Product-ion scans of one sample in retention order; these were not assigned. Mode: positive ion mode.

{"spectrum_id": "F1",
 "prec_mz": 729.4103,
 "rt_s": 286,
 "ms2": [[269.107, 1177], [287.117, 1672], [305.128, 4919], [306.131, 807], [499.258, 9999], [500.261, 2737], [501.261, 489], [517.268, 452]]}

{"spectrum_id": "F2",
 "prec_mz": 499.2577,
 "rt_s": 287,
 "ms2": [[231.092, 405], [251.096, 798], [257.106, 419], [269.106, 3908], [270.111, 639], [287.117, 6899], [288.122, 772], [305.127, 9999], [306.132, 1625], [323.139, 1097], [499.261, 1028]]}

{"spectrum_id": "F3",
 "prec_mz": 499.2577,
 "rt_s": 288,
 "ms2": [[123.043, 688], [193.084, 493], [237.108, 752], [251.097, 720], [269.106, 3413], [287.117, 6699], [288.119, 1220], [305.128, 9999], [306.133, 1554], [323.136, 862], [386.271, 1199], [404.284, 691], [497.256, 493], [499.260, 1688]]}

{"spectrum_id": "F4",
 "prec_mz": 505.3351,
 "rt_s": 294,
 "ms2": [[95.084, 82], [109.101, 85], [149.099, 116], [231.146, 101], [266.156, 101], [276.202, 86], [309.103, 82], [386.265, 141], [393.149, 85], [404.280, 145], [502.319, 238], [503.297, 155], [503.333, 194], [505.335, 9999]]}

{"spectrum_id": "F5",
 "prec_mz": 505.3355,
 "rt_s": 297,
 "ms2": [[97.065, 391], [123.080, 208], [131.086, 256], [133.063, 236], [145.103, 206], [187.146, 208], [211.064, 217], [250.178, 215], [251.179, 190], [346.195, 185], [502.305, 183], [503.280, 794], [503.342, 668], [505.335, 9999]]}

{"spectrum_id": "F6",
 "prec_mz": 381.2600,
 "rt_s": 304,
 "ms2": [[91.056, 533], [123.043, 1294], [133.101, 1093], [138.099, 602], [161.092, 720], [165.052, 554], [173.130, 831], [209.077, 616], [229.078, 664], [379.242, 1107], [381.263, 9999]]}

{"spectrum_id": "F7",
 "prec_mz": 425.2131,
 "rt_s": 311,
 "ms2": [[107.086, 784], [119.083, 759], [121.103, 1000], [154.124, 631], [165.054, 765], [185.133, 625], [237.111, 854], [274.181, 701], [310.199, 1274], [312.184, 650], [328.214, 1567], [406.262, 867], [408.277, 9999], [409.278, 3186]]}

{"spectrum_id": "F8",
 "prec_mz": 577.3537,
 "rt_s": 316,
 "ms2": [[97.064, 385], [123.038, 353], [131.074, 422], [135.117, 316], [195.104, 546], [253.135, 365], [279.120, 357], [505.337, 3969], [506.341, 1616], [574.261, 312], [575.323, 960], [577.356, 9999]]}

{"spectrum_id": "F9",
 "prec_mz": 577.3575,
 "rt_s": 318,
 "ms2": [[121.101, 517], [123.079, 615], [179.109, 497], [253.148, 550], [297.136, 504], [321.176, 536], [505.333, 3186], [506.340, 2029], [539.268, 687], [575.304, 1237], [575.351, 1256], [577.358, 9999]]}

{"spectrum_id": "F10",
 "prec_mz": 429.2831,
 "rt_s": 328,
 "ms2": [[133.066, 9999], [134.069, 972], [387.234, 858], [429.282, 8090]]}

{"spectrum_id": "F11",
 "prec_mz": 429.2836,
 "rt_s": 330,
 "ms2": [[105.068, 133], [118.086, 100], [120.083, 97], [132.090, 89], [133.066, 2213], [134.069, 265], [143.082, 106], [387.235, 978], [388.245, 182], [429.283, 9999]]}

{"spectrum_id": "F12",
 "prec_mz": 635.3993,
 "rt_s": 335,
 "ms2": [[149.095, 526], [165.093, 759], [275.201, 547], [295.156, 533], [333.205, 547], [563.375, 2337], [564.381, 1135], [632.391, 731], [633.354, 554], [635.398, 9999]]}

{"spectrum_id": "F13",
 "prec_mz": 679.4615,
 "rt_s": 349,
 "ms2": [[137.058, 228], [211.108, 251], [335.223, 191], [367.213, 243], [380.206, 203], [437.196, 744], [438.198, 394], [457.683, 216], [641.406, 305], [662.266, 206], [676.408, 288], [677.418, 1071], [679.460, 9999]]}

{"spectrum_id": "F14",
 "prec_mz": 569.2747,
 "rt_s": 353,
 "ms2": [[123.037, 440], [123.084, 485], [139.072, 549], [159.078, 363], [179.112, 408], [195.103, 385], [237.104, 571], [251.097, 372], [265.112, 363], [299.258, 363], [523.232, 413], [566.290, 431], [567.265, 1233], [569.275, 9999]]}

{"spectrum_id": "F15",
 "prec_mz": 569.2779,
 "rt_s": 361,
 "ms2": [[111.080, 458], [123.042, 742], [157.074, 442], [235.134, 573], [237.109, 584], [273.196, 595], [281.104, 497], [311.145, 873], [509.267, 518], [541.281, 601], [566.293, 469], [567.259, 1605], [567.342, 579], [569.275, 9999]]}

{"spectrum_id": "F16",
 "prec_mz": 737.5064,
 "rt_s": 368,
 "ms2": [[123.043, 226], [204.112, 145], [295.153, 200], [351.175, 233], [383.180, 140], [423.201, 159], [437.192, 202], [735.468, 152], [737.505, 9999]]}

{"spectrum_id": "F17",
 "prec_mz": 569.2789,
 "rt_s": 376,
 "ms2": [[93.071, 552], [123.082, 465], [137.059, 409], [197.078, 482], [209.081, 543], [297.130, 517], [497.294, 452], [523.230, 630], [541.286, 1004], [549.256, 417], [566.366, 426], [567.262, 1160], [567.340, 539], [569.276, 9999]]}

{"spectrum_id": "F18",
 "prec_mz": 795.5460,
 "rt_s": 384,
 "ms2": [[123.044, 278], [161.098, 257], [421.225, 211], [793.517, 192], [795.546, 9999]]}

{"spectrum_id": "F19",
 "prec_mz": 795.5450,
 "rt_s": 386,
 "ms2": [[137.055, 160], [209.113, 104], [397.197, 178], [427.096, 103], [793.414, 140], [793.525, 115], [795.547, 9999]]}

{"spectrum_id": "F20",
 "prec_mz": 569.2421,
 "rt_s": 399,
 "ms2": [[123.042, 818], [161.128, 603], [193.082, 489], [209.073, 585], [237.106, 806], [251.127, 525], [265.106, 698], [510.229, 549], [523.275, 1349], [525.250, 1027], [566.338, 543], [567.261, 1474], [567.359, 555], [569.241, 9999]]}

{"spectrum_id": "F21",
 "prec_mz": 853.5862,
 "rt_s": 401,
 "ms2": [[211.095, 149], [237.111, 188], [421.233, 479], [851.416, 168], [851.515, 132], [853.588, 9999]]}

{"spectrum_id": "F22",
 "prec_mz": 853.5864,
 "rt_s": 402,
 "ms2": [[123.044, 155], [211.089, 146], [237.111, 228], [421.240, 287], [455.150, 117], [529.259, 207], [851.502, 159], [853.587, 9999]]}

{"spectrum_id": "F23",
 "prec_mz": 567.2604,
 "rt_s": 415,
 "ms2": [[466.246, 280], [467.254, 361], [521.262, 307], [523.273, 522], [539.268, 744], [540.265, 359], [565.245, 6572], [567.263, 9999]]}

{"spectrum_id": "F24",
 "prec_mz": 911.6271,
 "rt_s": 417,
 "ms2": [[137.056, 281], [151.109, 202], [179.070, 190], [197.081, 252], [283.121, 252], [467.329, 219], [565.248, 217], [908.503, 181], [911.629, 9999]]}

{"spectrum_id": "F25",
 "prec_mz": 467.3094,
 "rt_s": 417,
 "ms2": [[98.984, 1557], [107.087, 515], [109.104, 909], [119.087, 682], [123.079, 548], [137.058, 548], [155.011, 3154], [189.046, 561], [189.160, 702], [199.149, 528], [229.050, 668], [295.157, 869], [369.199, 655], [467.310, 9999]]}

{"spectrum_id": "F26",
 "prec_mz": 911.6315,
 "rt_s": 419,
 "ms2": [[568.244, 162], [909.581, 181], [911.629, 9999]]}

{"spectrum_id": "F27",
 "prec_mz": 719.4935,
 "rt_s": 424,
 "ms2": [[237.108, 82], [716.447, 116], [717.403, 78], [717.465, 185], [719.494, 9999]]}

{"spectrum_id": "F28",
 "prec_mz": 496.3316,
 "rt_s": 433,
 "ms2": [[137.063, 464], [179.070, 846], [179.106, 808], [223.097, 595], [237.108, 868], [252.125, 415], [261.158, 480], [279.157, 524], [343.220, 568], [355.216, 458], [373.228, 731], [439.229, 579], [496.331, 9999]]}

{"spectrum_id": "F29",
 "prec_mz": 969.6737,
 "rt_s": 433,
 "ms2": [[401.178, 272], [670.411, 205], [967.624, 293], [969.674, 9999]]}

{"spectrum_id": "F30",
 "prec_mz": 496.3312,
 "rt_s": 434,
 "ms2": [[155.071, 446], [175.036, 538], [177.090, 914], [193.082, 505], [207.100, 468], [209.081, 634], [237.111, 1236], [293.137, 527], [309.206, 495], [321.243, 651], [343.218, 505], [493.318, 468], [493.807, 597], [496.330, 9999]]}

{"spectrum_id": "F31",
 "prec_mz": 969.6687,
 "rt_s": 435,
 "ms2": [[343.224, 546], [477.337, 228], [967.626, 321], [969.670, 9999]]}

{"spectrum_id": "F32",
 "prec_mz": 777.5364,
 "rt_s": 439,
 "ms2": [[181.083, 300], [209.082, 244], [223.097, 249], [253.103, 269], [300.904, 241], [343.222, 348], [481.367, 249], [775.513, 227], [777.535, 9999]]}

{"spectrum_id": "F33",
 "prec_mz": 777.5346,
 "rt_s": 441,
 "ms2": [[181.085, 81], [209.079, 91], [223.098, 80], [261.155, 91], [295.123, 81], [309.209, 103], [343.223, 194], [463.331, 83], [777.536, 9999]]}

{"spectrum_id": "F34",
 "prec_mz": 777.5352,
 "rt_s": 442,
 "ms2": [[123.043, 52], [481.366, 72], [777.537, 9999]]}

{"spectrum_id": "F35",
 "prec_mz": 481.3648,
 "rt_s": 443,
 "ms2": [[97.068, 507], [121.100, 799], [125.022, 571], [137.057, 602], [179.070, 577], [181.083, 583], [223.096, 704], [235.095, 609], [239.090, 552], [251.166, 520], [253.146, 774], [277.138, 514], [479.230, 577], [481.368, 9999]]}

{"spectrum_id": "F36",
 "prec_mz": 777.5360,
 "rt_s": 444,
 "ms2": [[775.487, 52], [777.535, 9999]]}

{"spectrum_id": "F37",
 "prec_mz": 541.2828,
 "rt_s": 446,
 "ms2": [[102.089, 552], [123.042, 484], [123.117, 660], [195.099, 317], [223.092, 317], [235.137, 343], [283.262, 1250], [340.321, 3022], [341.325, 774], [453.240, 428], [468.262, 317], [512.253, 434], [539.357, 481], [541.283, 9999]]}

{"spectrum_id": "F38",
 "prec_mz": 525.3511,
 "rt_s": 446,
 "ms2": [[107.086, 341], [123.044, 327], [137.099, 472], [163.069, 294], [177.088, 348], [181.087, 334], [194.088, 352], [209.081, 316], [223.093, 312], [293.172, 298], [481.372, 417], [522.359, 399], [523.244, 298], [525.350, 9999]]}

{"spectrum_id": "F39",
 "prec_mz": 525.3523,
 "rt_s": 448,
 "ms2": [[123.043, 409], [133.086, 311], [179.075, 256], [181.085, 207], [223.098, 346], [239.133, 237], [313.161, 248], [465.248, 286], [525.351, 9999]]}

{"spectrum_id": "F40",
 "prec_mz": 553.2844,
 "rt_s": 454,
 "ms2": [[123.042, 393], [177.093, 421], [209.080, 468], [295.155, 555], [365.191, 401], [479.239, 452], [492.249, 413], [495.218, 476], [535.273, 1499], [536.276, 704], [550.633, 433], [551.268, 3005], [551.388, 523], [553.282, 9999]]}

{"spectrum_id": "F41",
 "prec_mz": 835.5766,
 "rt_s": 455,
 "ms2": [[195.101, 141], [235.127, 117], [833.429, 141], [835.580, 9999]]}

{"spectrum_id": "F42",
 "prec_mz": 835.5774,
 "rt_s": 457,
 "ms2": [[181.084, 80], [385.183, 63], [793.516, 59], [835.578, 9999]]}

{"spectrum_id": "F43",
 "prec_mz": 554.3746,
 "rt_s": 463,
 "ms2": [[123.041, 491], [194.088, 327], [237.110, 327], [478.235, 889], [479.241, 716], [480.253, 322], [523.273, 727], [524.277, 357], [525.287, 327], [535.276, 437], [536.281, 495], [551.267, 5366], [552.269, 2944], [554.373, 9999]]}

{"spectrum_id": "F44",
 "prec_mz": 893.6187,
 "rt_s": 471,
 "ms2": [[251.130, 81], [893.621, 9999]]}

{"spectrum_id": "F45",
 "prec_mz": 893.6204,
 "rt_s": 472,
 "ms2": [[123.043, 62], [891.580, 54], [893.619, 9999]]}

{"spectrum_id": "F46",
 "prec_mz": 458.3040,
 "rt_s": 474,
 "ms2": [[123.042, 665], [124.046, 553], [221.125, 486], [237.111, 827], [295.151, 587], [458.304, 9999]]}

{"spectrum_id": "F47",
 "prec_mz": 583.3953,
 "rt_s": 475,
 "ms2": [[80.948, 188], [123.042, 178], [181.082, 167], [183.063, 162], [193.084, 140], [237.113, 132], [252.128, 142], [295.153, 272], [341.163, 148], [581.240, 148], [581.290, 137], [581.333, 170], [581.382, 157], [583.394, 9999]]}

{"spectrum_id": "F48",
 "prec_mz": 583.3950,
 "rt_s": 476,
 "ms2": [[121.062, 132], [161.103, 123], [181.087, 260], [195.098, 122], [209.077, 152], [221.130, 119], [237.111, 300], [281.145, 151], [323.149, 149], [339.144, 132], [581.273, 163], [581.396, 135], [583.394, 9999]]}

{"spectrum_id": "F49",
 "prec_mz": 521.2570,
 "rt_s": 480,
 "ms2": [[237.111, 87], [239.096, 89], [351.182, 88], [433.207, 90], [449.278, 160], [462.240, 401], [463.247, 269], [492.224, 122], [493.266, 348], [494.268, 144], [506.230, 112], [519.182, 88], [519.264, 1625], [521.256, 9999]]}

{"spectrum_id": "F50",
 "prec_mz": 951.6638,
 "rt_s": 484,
 "ms2": [[181.086, 171], [223.099, 159], [237.114, 165], [283.115, 165], [295.149, 167], [397.187, 176], [519.264, 171], [951.659, 9999]]}

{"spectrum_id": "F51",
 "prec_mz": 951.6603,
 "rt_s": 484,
 "ms2": [[123.039, 129], [137.056, 125], [197.118, 100], [396.212, 98], [951.661, 9999]]}

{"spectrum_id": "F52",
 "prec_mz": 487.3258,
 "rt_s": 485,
 "ms2": [[123.039, 377], [179.101, 332], [181.081, 549], [197.079, 418], [209.080, 310], [221.113, 291], [237.105, 306], [466.307, 467], [466.802, 329], [485.303, 426], [485.364, 493], [487.326, 9999]]}

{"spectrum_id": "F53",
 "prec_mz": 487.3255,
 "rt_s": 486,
 "ms2": [[121.064, 231], [121.099, 214], [123.045, 499], [197.079, 299], [209.078, 406], [466.299, 538], [466.799, 321], [487.325, 9999]]}

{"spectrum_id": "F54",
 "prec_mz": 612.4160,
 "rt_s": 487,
 "ms2": [[117.095, 164], [123.042, 393], [123.080, 225], [137.061, 194], [179.067, 245], [197.078, 215], [235.129, 152], [237.111, 352], [295.158, 174], [333.207, 239], [353.176, 174], [609.293, 180], [609.397, 204], [612.415, 9999]]}

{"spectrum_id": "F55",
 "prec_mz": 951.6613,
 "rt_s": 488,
 "ms2": [[123.039, 61], [137.060, 73], [157.123, 61], [951.663, 9999]]}

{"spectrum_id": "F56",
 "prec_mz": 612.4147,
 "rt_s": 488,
 "ms2": [[123.041, 170], [177.095, 134], [179.067, 149], [181.084, 211], [197.082, 177], [207.103, 129], [225.090, 127], [279.161, 141], [295.155, 126], [323.143, 209], [335.219, 147], [351.185, 141], [609.287, 202], [612.414, 9999]]}

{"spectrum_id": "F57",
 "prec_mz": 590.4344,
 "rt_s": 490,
 "ms2": [[117.093, 4772], [123.042, 4182], [127.075, 1636], [137.058, 3237], [159.117, 1618], [181.079, 2378], [209.084, 1855], [433.244, 1871], [461.237, 2175], [493.257, 1771], [531.354, 1703], [533.257, 9999], [534.262, 3423], [565.291, 2074]]}

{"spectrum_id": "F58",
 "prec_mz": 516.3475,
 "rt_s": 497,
 "ms2": [[123.041, 626], [137.059, 355], [155.069, 324], [165.054, 276], [181.083, 388], [195.099, 301], [197.080, 375], [235.135, 345], [237.109, 620], [251.126, 362], [293.141, 248], [351.170, 253], [513.266, 253], [516.346, 9999]]}

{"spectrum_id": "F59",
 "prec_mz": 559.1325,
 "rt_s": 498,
 "ms2": [[123.041, 1002], [137.059, 729], [181.083, 691], [195.101, 456], [197.078, 1650], [197.110, 530], [209.082, 552], [237.113, 938], [238.116, 622], [286.013, 445], [295.154, 541], [309.181, 504], [368.217, 439], [559.133, 9999]]}

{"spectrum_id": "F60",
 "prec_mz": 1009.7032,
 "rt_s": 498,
 "ms2": [[211.102, 101], [1009.705, 9999]]}

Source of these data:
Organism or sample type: Ceratotherium simum simum
Mass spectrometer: maXis
Study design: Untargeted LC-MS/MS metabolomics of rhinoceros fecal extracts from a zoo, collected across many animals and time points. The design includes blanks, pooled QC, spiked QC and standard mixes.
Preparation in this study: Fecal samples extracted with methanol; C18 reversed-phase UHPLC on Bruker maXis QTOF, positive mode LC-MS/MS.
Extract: methanol
Method: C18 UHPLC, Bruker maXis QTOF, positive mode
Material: feces
Data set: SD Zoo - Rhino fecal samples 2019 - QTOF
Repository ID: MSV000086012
